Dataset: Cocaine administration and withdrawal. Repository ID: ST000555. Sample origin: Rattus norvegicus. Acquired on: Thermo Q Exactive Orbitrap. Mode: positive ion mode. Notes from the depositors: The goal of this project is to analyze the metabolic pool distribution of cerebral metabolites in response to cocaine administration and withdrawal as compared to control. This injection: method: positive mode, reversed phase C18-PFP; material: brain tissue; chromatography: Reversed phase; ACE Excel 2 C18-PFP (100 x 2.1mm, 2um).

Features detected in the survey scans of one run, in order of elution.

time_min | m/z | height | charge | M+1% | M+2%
2.74 | 994.6 | 5.3e4 | - | - | -
2.74 | 367.0 | 5.0e4 | - | - | -
2.74 | 824.1 | 4.8e4 | - | - | -
2.74 | 997.0 | 3.9e4 | 1 | 69 | -
2.74 | 937.0 | 3.9e4 | 1 | 77 | -
2.74 | 230.2 | 3.6e4 | - | - | -
2.74 | 370.0 | 3.5e4 | - | - | -
2.74 | 156.2 | 3.1e4 | - | - | -
2.75 | 350.9 | 1.1e5 | 1 | 36 | -
2.75 | 696.7 | 6.1e4 | - | - | -
2.75 | 939.8 | 6.0e4 | 1 | 86 | -
2.75 | 863.4 | 5.9e4 | 1 | 62 | -
2.75 | 647.5 | 5.7e4 | - | - | -
2.75 | 900.7 | 3.9e4 | - | - | -
2.75 | 955.6 | 3.8e4 | - | - | -
2.75 | 534.3 | 3.5e4 | - | - | -
2.75 | 353.0 | 3.5e4 | 1 | 31 | -
2.75 | 464.3 | 3.4e4 | - | - | -
2.75 | 799.6 | 3.2e4 | - | - | -
2.75 | 430.6 | 3.1e4 | - | - | -
2.75 | 747.0 | 3.1e4 | - | - | -
2.75 | 503.4 | 9.9e4 | 1 | 23 | -
2.75 | 573.4 | 7.0e4 | - | - | -
2.75 | 724.0 | 5.3e4 | - | - | -
2.76 | 648.1 | 8.6e4 | 1 | 24 | -
2.76 | 692.6 | 6.4e4 | - | - | -
2.76 | 554.4 | 5.1e4 | - | - | -
2.76 | 555.3 | 5.0e4 | 1 | 42 | -
2.76 | 457.3 | 4.8e4 | 1 | 35 | -
2.76 | 662.6 | 4.8e4 | - | - | -
2.76 | 527.2 | 4.6e4 | - | - | -
2.76 | 152.2 | 4.6e4 | - | - | -
2.76 | 653.0 | 4.3e4 | - | - | -
2.76 | 736.9 | 4.1e4 | - | - | -
2.76 | 658.5 | 3.4e4 | - | - | -
2.76 | 863.9 | 3.4e4 | - | - | -
2.77 | 670.8 | 8.3e4 | 1 | 29 | -
2.77 | 672.3 | 6.3e4 | - | - | -
2.77 | 658.0 | 6.1e4 | - | - | -
2.77 | 552.9 | 3.9e4 | - | - | -
2.77 | 731.2 | 3.5e4 | - | - | -
2.77 | 659.5 | 3.5e4 | - | - | -
2.77 | 469.9 | 6.8e4 | 1 | 39 | -
2.77 | 815.4 | 6.7e4 | - | - | -
2.77 | 660.2 | 6.7e4 | 1 | 63 | -
2.77 | 618.2 | 6.6e4 | - | - | -
2.77 | 339.3 | 3.8e4 | - | - | -
2.77 | 947.5 | 3.6e4 | 1 | 63 | -
2.77 | 340.3 | 3.1e4 | 1 | 37 | -
2.77 | 792.3 | 3.0e4 | - | - | -
2.78 | 373.1 | 1.2e5 | - | - | -
2.78 | 495.7 | 1.1e5 | - | - | -
2.78 | 985.7 | 8.7e4 | - | - | -
2.78 | 567.7 | 5.0e4 | - | - | -
2.78 | 537.5 | 4.5e4 | - | - | -
2.78 | 737.3 | 3.9e4 | - | - | -
2.78 | 127.2 | 3.5e4 | - | - | -
2.78 | 628.3 | 3.1e4 | - | - | -
2.79 | 95.5 | 1.5e5 | - | - | -
2.79 | 149.1 | 1.2e5 | - | - | -
2.79 | 238.1 | 9.8e4 | 1 | 26 | -
2.79 | 836.8 | 6.3e4 | - | - | -
2.79 | 537.0 | 5.8e4 | - | - | -
2.79 | 630.6 | 5.2e4 | - | - | -
2.79 | 568.6 | 4.1e4 | - | - | -
2.79 | 499.1 | 4.0e4 | - | - | -
2.79 | 240.2 | 3.7e4 | - | - | -
2.79 | 531.4 | 3.1e4 | - | - | -
2.79 | 332.2 | 3.1e4 | - | - | -
2.79 | 593.7 | 2.9e4 | - | - | -
2.79 | 538.5 | 5.2e4 | - | - | -
2.79 | 619.5 | 3.8e4 | - | - | -
2.79 | 731.8 | 3.1e4 | - | - | -
2.80 | 493.6 | 1.4e5 | - | - | -
2.80 | 323.2 | 7.3e4 | 1 | 32 | -
2.80 | 602.6 | 5.7e4 | 1 | 56 | -
2.80 | 745.4 | 4.7e4 | - | - | -
2.80 | 630.0 | 4.4e4 | - | - | -
2.80 | 927.9 | 4.2e4 | - | - | -
2.80 | 757.1 | 3.3e4 | - | - | -
2.80 | 783.7 | 3.2e4 | - | - | -
2.80 | 870.1 | 3.2e4 | - | - | -
2.80 | 805.4 | 3.1e4 | - | - | -
2.80 | 618.9 | 3.0e4 | - | - | -
2.81 | 563.7 | 1.1e5 | - | - | -
2.81 | 742.7 | 1.1e5 | 1 | 52 | -
2.81 | 161.0 | 8.8e4 | - | - | -
2.81 | 751.0 | 8.6e4 | - | - | -
2.81 | 752.8 | 7.8e4 | 1 | 62 | 28
2.81 | 178.1 | 6.1e4 | - | - | -
2.81 | 535.9 | 5.7e4 | - | - | -
2.81 | 800.4 | 5.5e4 | - | - | -
2.81 | 683.1 | 5.4e4 | - | - | -
2.81 | 928.7 | 5.3e4 | - | - | -
2.81 | 697.5 | 4.3e4 | - | - | -
2.81 | 664.8 | 4.0e4 | - | - | -
2.81 | 473.2 | 3.9e4 | - | - | -
2.81 | 869.2 | 3.2e4 | - | - | -
2.81 | 975.0 | 3.1e4 | - | - | -
2.81 | 764.3 | 3.0e4 | - | - | -
2.81 | 623.3 | 3.0e4 | - | - | -
2.81 | 655.5 | 9.8e4 | - | - | -
2.81 | 803.5 | 7.2e4 | 1 | 44 | -
2.81 | 898.5 | 4.8e4 | - | - | -
2.81 | 869.6 | 4.7e4 | - | - | -
2.81 | 982.5 | 4.1e4 | - | - | -
2.81 | 872.8 | 4.0e4 | - | - | -
2.81 | 791.2 | 3.9e4 | - | - | -
2.81 | 843.6 | 3.9e4 | - | - | -
2.81 | 633.9 | 3.0e4 | - | - | -
2.82 | 652.3 | 1.2e5 | 1 | 21 | -
2.82 | 371.2 | 6.4e4 | - | - | -
2.82 | 693.2 | 5.5e4 | - | - | -
2.82 | 522.1 | 4.9e4 | - | - | -
2.82 | 665.2 | 4.2e4 | - | - | -
2.82 | 454.5 | 3.8e4 | - | - | -
2.82 | 767.6 | 3.3e4 | - | - | -
2.82 | 994.1 | 3.3e4 | - | - | -
2.82 | 644.4 | 3.1e4 | - | - | -
2.83 | 492.1 | 6.6e4 | - | - | -
2.83 | 873.5 | 6.3e4 | - | - | -
2.83 | 980.9 | 5.6e4 | - | - | -
2.83 | 340.3 | 5.4e4 | - | - | -
2.83 | 430.4 | 3.9e4 | - | - | -
2.83 | 762.8 | 3.2e4 | - | - | -
2.83 | 561.4 | 1.4e5 | 1 | 33 | -
2.83 | 215.8 | 8.7e4 | - | - | -
2.83 | 545.6 | 6.8e4 | - | - | -
2.83 | 524.2 | 5.0e4 | - | - | -
2.83 | 896.7 | 4.3e4 | - | - | -
2.83 | 525.0 | 4.2e4 | - | - | -
2.83 | 841.5 | 3.6e4 | - | - | -
2.84 | 969.5 | 1.4e5 | - | - | -
2.84 | 698.4 | 1.2e5 | 1 | 45 | -
2.84 | 610.2 | 7.1e4 | - | - | -
2.84 | 625.1 | 6.8e4 | - | - | -
2.84 | 897.4 | 6.4e4 | - | - | -
2.84 | 605.5 | 5.5e4 | - | - | -
2.84 | 545.1 | 5.3e4 | - | - | -
2.84 | 842.6 | 5.0e4 | - | - | -
2.84 | 605.0 | 4.4e4 | - | - | -
2.84 | 649.0 | 4.2e4 | - | - | -
2.84 | 916.5 | 4.1e4 | 1 | 57 | -
2.84 | 662.0 | 3.7e4 | - | - | -
2.84 | 315.3 | 3.7e4 | - | - | -
2.84 | 768.4 | 3.0e4 | - | - | -
2.84 | 858.6 | 3.0e4 | - | - | -
2.85 | 704.8 | 6.7e4 | - | - | -
2.85 | 625.6 | 5.5e4 | 1 | 48 | -
2.85 | 688.5 | 3.6e4 | - | - | -
2.85 | 207.0 | 3.4e4 | - | - | -
2.85 | 781.2 | 3.2e4 | - | - | -
2.85 | 881.0 | 3.1e4 | - | - | -
2.85 | 846.3 | 1.3e5 | 1 | 25 | -
2.85 | 339.2 | 1.0e5 | - | - | -
2.85 | 660.6 | 5.6e4 | - | - | -
2.85 | 682.5 | 5.4e4 | - | - | -
2.85 | 939.3 | 4.4e4 | - | - | -
2.85 | 817.8 | 4.3e4 | - | - | -
2.85 | 890.0 | 4.2e4 | - | - | -
2.85 | 738.2 | 4.1e4 | - | - | -
2.85 | 532.5 | 3.7e4 | - | - | -
2.85 | 852.7 | 3.7e4 | - | - | -
2.85 | 635.8 | 3.7e4 | - | - | -
2.85 | 813.3 | 3.4e4 | - | - | -
2.85 | 591.4 | 3.1e4 | - | - | -
2.85 | 933.0 | 3.0e4 | - | - | -
2.86 | 717.5 | 1.2e5 | - | - | -
2.86 | 508.2 | 1.1e5 | - | - | -
2.86 | 751.8 | 8.8e4 | - | - | -
2.86 | 95.2 | 6.8e4 | - | - | -
2.86 | 333.2 | 6.5e4 | - | - | -
2.86 | 845.7 | 6.0e4 | - | - | -
2.86 | 809.3 | 5.7e4 | - | - | -
2.86 | 615.2 | 5.1e4 | - | - | -
2.86 | 194.2 | 4.2e4 | - | - | -
2.86 | 868.7 | 4.0e4 | - | - | -
2.86 | 633.1 | 3.6e4 | - | - | -
2.87 | 829.4 | 8.3e4 | 1 | 59 | -
2.87 | 651.4 | 8.2e4 | - | - | -
2.87 | 806.2 | 6.7e4 | - | - | -
2.87 | 891.3 | 6.5e4 | - | - | -
2.87 | 399.2 | 6.4e4 | 1 | 33 | -
2.87 | 622.2 | 6.3e4 | - | - | -
2.87 | 890.7 | 5.8e4 | - | - | -
2.87 | 476.0 | 5.1e4 | - | - | -
2.87 | 271.1 | 5.0e4 | - | - | -
2.87 | 975.6 | 4.9e4 | - | - | -
2.87 | 574.9 | 4.9e4 | - | - | -
2.87 | 488.3 | 4.6e4 | 1 | 29 | -
2.87 | 769.3 | 4.4e4 | - | - | -
2.87 | 735.6 | 4.1e4 | - | - | -
2.87 | 82.9 | 3.8e4 | - | - | -
2.87 | 484.7 | 3.7e4 | - | - | -
2.87 | 716.6 | 3.6e4 | - | - | -
2.87 | 835.8 | 3.3e4 | - | - | -
2.87 | 477.0 | 3.2e4 | - | - | -
2.87 | 677.5 | 4.4e4 | - | - | -
2.87 | 867.7 | 4.2e4 | - | - | -
2.87 | 475.2 | 4.1e4 | - | - | -
2.87 | 359.1 | 4.1e4 | - | - | -
2.88 | 623.6 | 1.1e5 | - | - | -
2.88 | 573.4 | 5.8e4 | - | - | -
2.88 | 760.4 | 5.7e4 | - | - | -
2.88 | 658.1 | 5.0e4 | - | - | -
2.88 | 935.0 | 4.6e4 | - | - | -
2.88 | 817.4 | 4.2e4 | - | - | -
2.88 | 734.5 | 4.1e4 | - | - | -
2.88 | 842.5 | 3.7e4 | - | - | -
2.88 | 733.6 | 3.6e4 | - | - | -
2.88 | 519.2 | 3.2e4 | - | - | -
2.89 | 570.7 | 1.3e5 | - | - | -
2.89 | 591.9 | 1.1e5 | - | - | -
2.89 | 646.3 | 1.1e5 | - | - | -
2.89 | 667.3 | 8.4e4 | - | - | -
2.89 | 606.2 | 8.2e4 | - | - | -
2.89 | 888.2 | 7.6e4 | 1 | 49 | -
2.89 | 632.8 | 6.2e4 | - | - | -
2.89 | 807.2 | 4.9e4 | - | - | -
2.89 | 670.2 | 4.6e4 | - | - | -
2.89 | 456.8 | 4.4e4 | - | - | -
2.89 | 537.9 | 4.4e4 | - | - | -
2.89 | 779.5 | 4.3e4 | - | - | -
2.89 | 797.3 | 4.0e4 | - | - | -
2.89 | 650.6 | 3.8e4 | - | - | -
2.89 | 637.8 | 3.7e4 | - | - | -
2.89 | 671.3 | 3.6e4 | - | - | -
2.89 | 547.8 | 3.5e4 | - | - | -
2.89 | 501.3 | 3.4e4 | - | - | -
2.89 | 674.5 | 1.2e5 | - | - | -
2.89 | 822.6 | 8.9e4 | - | - | -
2.89 | 314.2 | 6.1e4 | - | - | -
2.89 | 607.8 | 6.1e4 | 1 | 46 | -
2.89 | 634.0 | 5.9e4 | - | - | -
2.89 | 546.8 | 5.7e4 | - | - | -
2.89 | 901.6 | 4.9e4 | - | - | -
2.89 | 473.6 | 4.1e4 | - | - | -
2.89 | 777.3 | 3.9e4 | - | - | -
2.89 | 509.2 | 3.5e4 | - | - | -
2.89 | 791.3 | 3.2e4 | - | - | -
2.90 | 661.7 | 1.3e5 | 1 | 63 | -
2.90 | 445.2 | 1.3e5 | 1 | 23 | -
2.90 | 991.7 | 8.1e4 | - | - | -
2.90 | 570.5 | 7.9e4 | - | - | -
2.90 | 822.3 | 7.6e4 | - | - | -
2.90 | 792.6 | 6.8e4 | - | - | -
2.90 | 703.8 | 5.9e4 | - | - | -
2.90 | 499.5 | 5.3e4 | - | - | -
2.90 | 695.5 | 5.1e4 | - | - | -
2.90 | 500.4 | 4.6e4 | - | - | -
2.90 | 686.2 | 4.5e4 | - | - | -
2.90 | 564.8 | 4.3e4 | 1 | 41 | -
2.90 | 517.5 | 4.1e4 | - | - | -
2.90 | 697.5 | 3.4e4 | - | - | -
2.90 | 757.9 | 3.0e4 | - | - | -
2.91 | 529.2 | 8.6e4 | - | - | -
2.91 | 834.3 | 7.4e4 | - | - | -
2.91 | 705.3 | 6.7e4 | - | - | -
2.91 | 677.8 | 6.7e4 | - | - | -
2.91 | 699.9 | 5.3e4 | - | - | -
2.91 | 617.6 | 5.2e4 | - | - | -
2.91 | 680.5 | 4.7e4 | - | - | -
2.91 | 839.7 | 4.6e4 | - | - | -
2.91 | 796.6 | 3.7e4 | - | - | -
2.91 | 841.1 | 3.2e4 | - | - | -
2.92 | 808.9 | 1.1e5 | - | - | -
2.92 | 468.5 | 1.0e5 | - | - | -
2.92 | 596.7 | 1.0e5 | - | - | -
2.92 | 734.9 | 9.9e4 | - | - | -
2.92 | 832.0 | 9.4e4 | 1 | 36 | -
2.92 | 821.4 | 8.3e4 | - | - | -
2.92 | 617.2 | 8.2e4 | - | - | -
2.92 | 668.2 | 6.8e4 | - | - | -
2.92 | 685.7 | 6.7e4 | - | - | -
2.92 | 827.8 | 6.2e4 | - | - | -
2.92 | 894.5 | 5.5e4 | - | - | -
2.92 | 105.1 | 4.9e4 | - | - | -
2.92 | 631.0 | 4.5e4 | - | - | -
2.92 | 727.1 | 4.2e4 | - | - | -
2.92 | 700.4 | 4.2e4 | - | - | -
2.92 | 742.1 | 4.1e4 | - | - | -
2.92 | 571.8 | 4.1e4 | - | - | -
2.92 | 981.2 | 4.0e4 | - | - | -
2.92 | 373.1 | 1.4e5 | 1 | 20 | -
2.92 | 613.0 | 1.2e5 | - | - | -
2.92 | 694.3 | 1.0e5 | - | - | -
2.92 | 831.4 | 1.0e5 | - | - | -
2.92 | 567.2 | 8.8e4 | - | - | -
2.92 | 656.6 | 8.6e4 | - | - | -
2.92 | 824.2 | 8.0e4 | 1 | 45 | -
2.92 | 858.8 | 5.8e4 | 1 | 67 | -
2.92 | 890.3 | 5.7e4 | - | - | -
2.92 | 691.5 | 5.5e4 | - | - | -
2.92 | 549.8 | 4.6e4 | - | - | -
2.92 | 904.9 | 4.4e4 | - | - | -
2.92 | 554.8 | 4.1e4 | - | - | -
2.92 | 699.1 | 4.1e4 | - | - | -
2.92 | 853.7 | 3.7e4 | - | - | -
2.92 | 728.2 | 3.5e4 | - | - | -
2.92 | 721.3 | 3.0e4 | - | - | -
2.93 | 375.2 | 1.1e5 | 1 | 23 | -
2.93 | 823.1 | 9.0e4 | - | - | -
2.93 | 488.4 | 8.2e4 | - | - | -
2.93 | 755.8 | 7.3e4 | 1 | 63 | -
2.93 | 659.5 | 6.9e4 | - | - | -
2.93 | 849.3 | 5.8e4 | - | - | -
2.93 | 210.0 | 4.9e4 | - | - | -
2.93 | 688.9 | 4.7e4 | - | - | -
2.93 | 896.8 | 4.4e4 | - | - | -
2.93 | 907.9 | 4.2e4 | - | - | -
2.93 | 775.9 | 4.0e4 | - | - | -
2.93 | 992.6 | 3.8e4 | - | - | -
2.93 | 784.3 | 3.7e4 | - | - | -
2.93 | 729.3 | 2.9e4 | - | - | -
2.94 | 800.5 | 1.4e5 | - | - | -
2.94 | 95.5 | 1.2e5 | - | - | -
2.94 | 810.0 | 1.1e5 | - | - | -
2.94 | 490.7 | 1.1e5 | 1 | 28 | -
2.94 | 969.4 | 7.2e4 | - | - | -
2.94 | 935.8 | 7.2e4 | - | - | -
2.94 | 999.6 | 5.6e4 | - | - | -
2.94 | 861.1 | 5.5e4 | - | - | -
2.94 | 727.9 | 4.8e4 | - | - | -
2.94 | 841.4 | 4.7e4 | - | - | -
2.94 | 954.7 | 4.7e4 | - | - | -
2.94 | 736.0 | 4.6e4 | - | - | -
2.94 | 775.2 | 4.4e4 | - | - | -
2.94 | 807.8 | 4.1e4 | - | - | -
2.94 | 529.9 | 4.0e4 | - | - | -
2.94 | 852.4 | 3.9e4 | - | - | -
2.94 | 892.3 | 3.7e4 | - | - | -
2.94 | 300.2 | 3.3e4 | - | - | -
2.94 | 813.7 | 3.0e4 | - | - | -
2.94 | 486.6 | 1.3e5 | - | - | -
2.94 | 919.4 | 7.9e4 | 1 | 58 | -
2.94 | 918.0 | 7.0e4 | - | - | -
2.94 | 866.7 | 6.1e4 | - | - | -
2.94 | 747.9 | 5.9e4 | - | - | -
2.94 | 951.3 | 5.8e4 | 1 | 59 | -
2.94 | 413.8 | 5.5e4 | - | - | -
2.94 | 997.5 | 5.2e4 | - | - | -
2.94 | 843.8 | 4.7e4 | - | - | -
2.94 | 978.1 | 4.2e4 | - | - | -
2.94 | 772.6 | 4.0e4 | - | - | -
2.94 | 550.8 | 3.8e4 | - | - | -
2.94 | 616.5 | 3.8e4 | - | - | -
2.94 | 949.2 | 3.3e4 | - | - | -
2.94 | 987.9 | 3.1e4 | - | - | -
2.95 | 441.8 | 1.5e5 | - | - | -
2.95 | 440.8 | 1.5e5 | - | - | -
2.95 | 439.8 | 1.3e5 | - | - | -
2.95 | 438.7 | 1.3e5 | - | - | -
2.95 | 198.2 | 8.6e4 | - | - | -
2.95 | 621.2 | 8.1e4 | - | - | -
2.95 | 918.6 | 7.3e4 | - | - | -
2.95 | 974.3 | 7.3e4 | 1 | 40 | -
2.95 | 752.4 | 7.0e4 | - | - | -
2.95 | 689.9 | 6.7e4 | - | - | -
2.95 | 937.2 | 6.2e4 | 1 | 68 | -
2.95 | 588.1 | 6.1e4 | - | - | -
2.95 | 934.8 | 5.2e4 | - | - | -
2.95 | 748.3 | 5.2e4 | - | - | -
2.95 | 891.6 | 5.0e4 | - | - | -
2.95 | 738.1 | 4.7e4 | - | - | -
2.95 | 778.6 | 4.6e4 | - | - | -
2.95 | 984.7 | 4.5e4 | - | - | -
2.95 | 411.8 | 4.1e4 | - | - | -
2.95 | 983.2 | 4.0e4 | - | - | -
2.95 | 788.5 | 3.7e4 | - | - | -
2.95 | 923.4 | 3.4e4 | - | - | -
2.95 | 219.2 | 3.0e4 | - | - | -
2.95 | 932.9 | 3.0e4 | - | - | -
2.95 | 740.7 | 9.1e4 | - | - | -
2.95 | 883.0 | 8.7e4 | - | - | -
2.95 | 687.2 | 8.1e4 | - | - | -
2.95 | 864.1 | 7.8e4 | - | - | -
2.95 | 745.9 | 6.1e4 | - | - | -
2.95 | 779.7 | 5.7e4 | - | - | -
2.95 | 842.2 | 5.6e4 | - | - | -
2.95 | 896.3 | 5.4e4 | 1 | 76 | -
2.95 | 880.4 | 4.9e4 | - | - | -
2.95 | 863.1 | 4.8e4 | - | - | -
2.95 | 867.1 | 4.7e4 | - | - | -
2.95 | 923.1 | 4.6e4 | - | - | -
2.95 | 633.6 | 4.5e4 | - | - | -
2.95 | 996.7 | 4.4e4 | - | - | -
2.95 | 415.3 | 4.2e4 | - | - | -
2.95 | 772.2 | 3.9e4 | - | - | -
2.95 | 939.0 | 3.9e4 | - | - | -
2.95 | 821.0 | 3.8e4 | - | - | -
2.95 | 791.6 | 3.7e4 | - | - | -
2.95 | 939.7 | 3.4e4 | 1 | 87 | -
2.95 | 214.0 | 3.3e4 | - | - | -
2.95 | 912.3 | 3.2e4 | - | - | -
2.95 | 745.0 | 3.2e4 | - | - | -
2.95 | 898.0 | 3.1e4 | - | - | -
2.96 | 798.2 | 1.2e5 | - | - | -
2.96 | 862.6 | 1.1e5 | 1 | 48 | -
2.96 | 734.6 | 1.0e5 | - | - | -
2.96 | 783.8 | 8.2e4 | - | - | -
